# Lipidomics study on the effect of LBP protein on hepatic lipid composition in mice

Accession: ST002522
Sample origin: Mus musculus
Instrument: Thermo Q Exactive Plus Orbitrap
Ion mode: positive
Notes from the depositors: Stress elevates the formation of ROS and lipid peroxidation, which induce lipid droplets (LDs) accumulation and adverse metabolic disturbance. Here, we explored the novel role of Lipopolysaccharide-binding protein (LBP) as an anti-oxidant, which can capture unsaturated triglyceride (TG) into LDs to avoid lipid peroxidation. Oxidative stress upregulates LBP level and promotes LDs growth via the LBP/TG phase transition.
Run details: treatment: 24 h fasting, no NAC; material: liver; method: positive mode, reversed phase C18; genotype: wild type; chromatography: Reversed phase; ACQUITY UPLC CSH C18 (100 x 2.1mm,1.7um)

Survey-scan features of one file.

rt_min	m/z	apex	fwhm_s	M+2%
7.16	822.5617	8.5e6	6	-
7.16	816.5740	4.2e6	5	-
7.16	793.4948	3.1e6	7	-
7.16	883.5303	2.5e6	8	-
7.16	600.4637	2.5e6	5	-
7.16	791.5490	1.8e6	4	-
7.16	1558.0845	1.4e6	6	-
7.16	1573.0414	1.0e6	5	91
7.18	900.5567	9.0e6	8	18
7.18	1560.0956	9.0e6	6	46
7.18	623.5021	4.7e6	8	-
7.18	1551.0584	4.5e6	6	49
7.18	818.5082	3.1e6	6	-
7.20	798.5629	8.1e6	9	19
7.20	678.5060	1.8e6	8	-
7.20	781.4866	1.6e6	5	-
7.20	462.1453	9.8e5	9	-
7.22	752.5200	3.1e6	8	-
7.22	301.2282	1.4e6	11	-
7.25	1584.0948	4.3e6	6	60
7.25	766.5365	4.2e6	9	-
7.25	1658.1140	2.7e6	5	45
7.25	213.6384	2.1e6	6	-
7.25	1634.1116	1.7e6	5	-
7.25	748.5463	1.6e6	6	-
7.25	213.6448	1.1e6	8	-
7.25	213.8892	1.0e6	6	-
7.25	1554.0762	1.0e6	15	-
7.27	201.1347	4.2e6	9	-
7.27	1608.0971	3.4e6	5	58
7.27	201.1407	2.6e6	9	-
7.27	201.3855	2.3e6	8	-
7.27	1577.0732	2.2e6	6	60
7.27	201.3914	1.3e6	9	-
7.27	1627.0899	1.2e6	5	-
7.27	892.5228	1.1e6	6	-
7.29	339.2884	1.4e7	8	-
7.29	337.2726	1.3e7	8	-
7.29	773.5298	1.1e7	8	12
7.29	818.5883	2.3e6	8	-
7.29	776.5776	1.5e6	6	-
7.29	712.4897	1.5e6	8	-
7.29	634.5071	1.1e6	8	-
7.31	826.5336	1.6e7	10	-
7.31	850.5937	3.2e6	8	-
7.31	723.5396	2.0e6	8	-
7.31	842.5086	1.9e6	13	-
7.31	811.6213	1.2e6	5	-
7.31	596.4881	1.0e6	6	-
7.31	650.4771	1.0e6	5	-
7.33	762.5042	1.3e7	6	-
7.33	880.5827	8.0e6	6	16
7.33	894.5500	2.6e6	6	-
7.33	824.5398	1.1e6	10	-
7.35	557.4549	5.9e6	5	-
7.35	704.5214	5.5e6	12	12
7.35	698.5333	2.6e6	7	-
7.35	705.5545	2.1e6	9	-
7.35	602.5126	1.2e6	6	-
7.35	726.5663	1.0e6	6	-
7.37	858.5701	4.8e6	11	-
7.41	776.5186	5.6e6	6	-
7.41	728.5210	4.1e6	9	-
7.43	736.4903	9.3e6	7	-
7.43	911.6144	2.2e6	5	-
7.43	866.5883	1.7e6	13	-
7.43	743.5396	1.3e6	16	-
7.43	800.5417	1.2e6	6	-
7.46	623.5030	1.6e7	7	-
7.46	889.6306	1.4e7	6	24
7.46	808.5103	1.3e7	26	-
7.46	795.5150	6.6e6	7	22
7.46	881.5120	3.5e6	6	-
7.46	383.3299	2.3e6	7	-
7.46	759.5704	1.7e6	5	-
7.46	622.5034	1.7e6	5	-
7.46	838.5943	1.4e6	10	-
7.46	738.5414	1.1e6	7	-
7.46	817.4962	1.1e6	5	-
7.47	1138.7524	4.3e6	5	-
7.47	842.5884	3.3e6	11	-
7.47	850.5957	3.1e6	11	-
7.47	698.4978	2.7e6	6	-
7.47	1735.0812	2.5e6	6	48
7.47	1718.0544	2.3e6	5	-
7.47	905.5889	2.2e6	13	-
7.47	809.5461	1.8e6	10	-
7.47	313.2727	1.6e6	13	-
7.47	1625.0743	1.5e6	7	-
7.47	219.1361	1.3e6	7	-
7.47	790.5315	1.3e6	5	-
7.47	900.7988	1.2e6	140	-
7.49	207.6385	1.5e7	8	-
7.49	207.6449	9.2e6	8	-
7.49	207.8892	7.8e6	8	-
7.49	1689.0899	5.1e6	7	64
7.49	207.8956	4.7e6	8	-
7.49	874.6071	2.0e6	10	-
7.49	888.6213	1.1e6	8	-
7.49	737.5822	1.1e6	5	-
7.49	576.4611	1.0e6	10	-
7.51	869.5263	1.3e6	11	-
7.53	1642.0842	1.4e6	7	-
7.55	1610.1120	8.8e6	7	56
7.55	1592.0658	5.8e6	6	63
7.55	649.5198	3.1e6	6	-
7.55	1622.0295	1.8e6	5	-
7.55	852.5995	1.3e6	15	-
7.57	838.5584	1.0e7	6	-
7.57	802.5345	8.3e6	11	-
7.57	1560.0972	8.0e6	6	48
7.57	1542.0499	5.8e6	5	42
7.57	920.5626	4.0e6	6	-
7.57	1524.0018	3.8e6	5	43
7.57	621.4867	3.1e6	7	-
7.57	816.5725	2.1e6	6	-
7.57	301.2297	2.1e6	12	-
7.57	781.4708	2.0e6	5	-
7.57	821.5309	1.7e6	6	-
7.59	625.5182	1.4e7	8	11
7.59	742.5368	1.3e7	7	11
7.59	885.5453	7.6e6	8	19
7.59	1584.0974	5.3e6	6	-
7.59	826.5944	5.1e6	11	-
7.59	626.4773	4.5e6	6	-
7.59	1634.1124	3.9e6	6	55
7.59	1566.0531	2.7e6	7	-
7.59	594.4849	2.2e6	7	-
7.59	642.5296	1.9e6	14	-
7.59	1647.0445	1.8e6	6	-
7.61	201.1346	5.5e6	7	-
7.61	1534.0807	5.1e6	6	-
7.61	798.5616	4.6e6	7	-
7.61	1510.0810	4.4e6	6	-
7.61	201.1406	3.2e6	6	-
7.61	668.5452	3.2e6	25	-
7.61	201.3854	2.9e6	7	-
7.61	1609.1006	2.7e6	6	-
7.61	1492.0349	2.4e6	5	-
7.61	891.6475	2.3e6	6	-
7.61	727.5744	1.9e6	7	-
7.61	201.3913	1.7e6	7	-
7.61	429.3717	1.0e6	13	-
7.63	835.5304	1.2e7	10	16
7.63	752.5194	9.3e6	8	-
7.63	826.5345	4.8e6	8	-
7.63	1460.0663	2.6e6	5	-
7.63	1597.0270	1.3e6	16	-
7.63	1639.0750	1.2e6	13	-
7.63	1615.0719	1.2e6	6	-
7.63	1665.0952	1.1e6	7	-
7.63	591.4979	1.1e6	8	-
7.65	856.5825	1.3e7	14	18
7.65	857.5143	1.6e6	6	-
7.67	704.5216	2.7e6	7	-
7.69	814.5321	7.2e6	6	-
7.69	800.5781	4.5e6	7	26
7.69	822.5622	1.3e6	7	-
7.69	617.5140	1.3e6	10	-
7.69	895.5506	1.0e6	5	-
7.71	650.5352	5.0e6	6	-
7.73	599.5030	1.5e7	7	-
7.73	1548.0971	7.3e6	5	-
7.73	784.5113	5.5e6	18	-
7.73	712.4906	2.6e6	8	-
7.73	1486.0808	2.1e6	7	-
7.73	652.4924	1.4e6	5	-
7.75	878.5730	1.5e7	8	28
7.75	778.5340	1.4e7	6	-
7.75	601.5180	8.0e6	8	-
7.75	771.5146	6.7e6	6	-
7.75	861.5470	4.4e6	8	-
7.75	1527.0598	3.4e6	5	-
7.75	1617.0920	1.9e6	3	-
7.75	1641.0941	1.3e6	5	-
7.75	794.5116	1.2e6	14	-
7.77	721.5834	4.7e6	7	-
7.77	552.4607	4.2e6	5	-
7.79	1210.8112	2.0e6	8	-
7.81	1594.0810	1.8e7	6	57
7.81	201.6386	1.6e7	7	-
7.81	201.6446	1.1e7	7	-
7.81	201.8894	8.6e6	7	-
7.81	828.5488	8.2e6	12	-
7.81	1576.0334	7.9e6	5	-
7.81	201.8954	5.7e6	7	-
7.81	647.5036	4.4e6	7	-
7.81	1598.1071	2.3e6	7	64
7.83	1544.0655	1.1e7	9	48
7.83	1568.0646	6.7e6	7	-
7.85	1536.0983	1.7e7	7	-
7.85	814.5591	7.1e6	8	20
7.85	1560.0961	5.3e6	7	-
7.85	802.5339	4.0e6	9	-
7.85	785.5138	2.6e6	18	-
7.85	755.5405	1.7e6	6	-
7.85	728.5205	1.2e6	13	-
7.87	1494.0476	4.0e6	6	52
7.87	1526.0184	2.4e6	8	-
7.89	602.4775	6.0e6	7	-
